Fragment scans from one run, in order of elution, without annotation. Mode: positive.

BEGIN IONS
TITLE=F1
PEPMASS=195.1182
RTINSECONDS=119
133.056 188
140.959 132
151.100 239
154.076 154
158.966 120
159.946 243
176.091 32
176.979 999
177.979 136
179.083 103
182.994 203
END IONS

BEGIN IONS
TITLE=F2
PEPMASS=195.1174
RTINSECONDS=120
89.060 179
125.016 140
133.087 156
135.041 192
138.067 296
140.163 122
152.095 192
158.973 410
159.131 47
160.962 127
161.079 153
175.979 197
176.981 999
177.034 104
177.975 158
178.109 192
179.091 208
195.121 535
END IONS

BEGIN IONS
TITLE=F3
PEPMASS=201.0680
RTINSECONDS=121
110.104 999
141.962 604
158.965 661
159.967 395
160.965 250
176.980 701
177.008 588
183.013 492
184.100 371
184.965 983
END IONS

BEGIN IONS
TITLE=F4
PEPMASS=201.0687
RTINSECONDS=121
143.992 65
149.981 42
166.957 62
176.977 23
184.967 164
191.800 36
201.071 999
END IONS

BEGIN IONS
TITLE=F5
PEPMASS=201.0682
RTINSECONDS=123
131.979 104
150.949 72
161.064 76
176.980 119
182.972 79
184.960 35
201.072 999
END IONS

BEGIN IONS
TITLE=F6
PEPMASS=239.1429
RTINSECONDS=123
89.060 259
133.082 143
133.101 57
134.945 124
151.102 177
177.108 387
179.089 157
185.901 161
194.909 169
195.107 133
195.126 118
216.967 184
239.145 999
END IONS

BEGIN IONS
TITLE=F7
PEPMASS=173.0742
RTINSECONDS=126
100.989 999
109.103 717
110.122 836
146.031 743
156.975 452
162.005 896
END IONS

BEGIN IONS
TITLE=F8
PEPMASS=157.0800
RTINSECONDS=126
96.099 449
97.037 512
126.041 999
138.988 386
151.986 89
END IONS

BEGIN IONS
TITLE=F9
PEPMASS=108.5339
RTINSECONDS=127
89.963 999
90.105 224
90.954 805
END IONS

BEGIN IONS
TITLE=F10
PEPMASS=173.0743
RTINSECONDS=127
115.004 948
162.003 785
163.955 999
END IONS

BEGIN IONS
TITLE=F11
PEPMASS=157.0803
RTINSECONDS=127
106.964 103
133.977 95
139.074 93
142.980 152
157.084 999
END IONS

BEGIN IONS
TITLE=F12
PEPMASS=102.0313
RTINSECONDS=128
79.019 534
84.959 407
88.022 999
END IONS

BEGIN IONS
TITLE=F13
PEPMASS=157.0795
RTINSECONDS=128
102.970 726
106.995 828
113.037 632
124.968 710
126.045 632
134.012 679
135.019 789
142.984 999
143.983 757
146.112 320
END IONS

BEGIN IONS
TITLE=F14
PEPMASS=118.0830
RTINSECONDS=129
100.534 257
102.969 271
118.086 999
END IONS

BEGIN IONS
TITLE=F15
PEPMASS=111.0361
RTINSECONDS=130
87.001 218
91.029 999
96.008 701
98.968 735
END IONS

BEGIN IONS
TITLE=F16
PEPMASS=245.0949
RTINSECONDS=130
162.964 121
216.019 123
227.006 126
245.097 999
END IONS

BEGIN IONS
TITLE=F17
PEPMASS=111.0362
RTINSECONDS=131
79.018 563
87.002 629
88.023 999
96.008 300
99.014 537
END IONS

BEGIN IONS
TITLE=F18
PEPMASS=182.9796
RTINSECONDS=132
97.970 280
115.969 347
131.975 296
140.032 210
141.068 258
155.070 318
159.935 220
159.970 999
160.970 216
163.960 340
164.999 226
177.976 547
178.062 45
END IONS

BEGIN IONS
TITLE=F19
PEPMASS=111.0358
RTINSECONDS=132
77.999 686
87.027 134
88.024 999
91.025 567
96.008 214
97.030 561
99.014 437
100.032 383
END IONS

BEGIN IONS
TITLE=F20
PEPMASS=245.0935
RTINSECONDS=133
138.065 999
159.117 806
END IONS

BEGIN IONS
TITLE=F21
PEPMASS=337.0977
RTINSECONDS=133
110.070 644
204.125 466
224.935 533
245.912 681
251.003 740
264.871 399
276.923 703
281.852 540
298.025 999
300.888 458
305.856 96
311.184 458
313.900 518
335.175 688
335.261 429
END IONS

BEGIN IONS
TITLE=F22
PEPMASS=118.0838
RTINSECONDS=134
106.537 227
118.086 999
END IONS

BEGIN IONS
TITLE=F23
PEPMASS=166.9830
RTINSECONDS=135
132.016 274
143.997 229
148.111 242
148.978 293
166.985 999
END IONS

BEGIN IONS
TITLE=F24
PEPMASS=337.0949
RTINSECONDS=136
235.054 576
260.914 559
263.984 999
267.135 720
268.920 788
272.991 576
276.935 669
290.888 635
316.868 186
320.975 576
326.898 449
END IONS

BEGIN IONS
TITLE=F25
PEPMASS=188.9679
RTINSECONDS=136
85.966 234
131.980 171
134.936 747
162.007 999
END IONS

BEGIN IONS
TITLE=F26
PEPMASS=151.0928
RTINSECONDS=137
95.083 513
134.939 999
146.033 644
END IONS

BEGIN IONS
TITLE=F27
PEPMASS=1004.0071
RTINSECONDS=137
511.312 100
626.781 64
789.992 87
804.654 148
811.159 121
843.950 75
852.721 54
943.766 61
943.993 999
945.007 279
END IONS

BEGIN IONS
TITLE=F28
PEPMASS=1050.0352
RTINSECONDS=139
129.052 999
129.984 35
327.019 50
331.153 94
449.790 37
661.197 241
662.736 166
749.541 83
798.305 104
838.127 108
846.640 164
855.490 125
932.888 166
941.097 148
944.026 104
950.471 139
965.596 90
1001.302 204
1016.742 162
1023.533 50
END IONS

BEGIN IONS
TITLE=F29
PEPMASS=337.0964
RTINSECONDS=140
151.085 513
191.055 590
256.947 999
270.907 639
278.845 680
308.941 90
310.873 590
317.198 444
319.345 375
335.178 347
335.211 347
335.260 423
END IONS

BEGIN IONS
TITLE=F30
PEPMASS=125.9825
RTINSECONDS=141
84.970 151
88.931 676
99.005 646
117.014 999
END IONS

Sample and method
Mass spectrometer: maXis
Study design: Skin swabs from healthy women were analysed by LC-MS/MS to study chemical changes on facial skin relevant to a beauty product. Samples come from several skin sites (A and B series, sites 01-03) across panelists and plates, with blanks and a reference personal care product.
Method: C18 reverse phase, ESI positive, maXis
Run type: blank
Study: Shiseido skin samples
Accession: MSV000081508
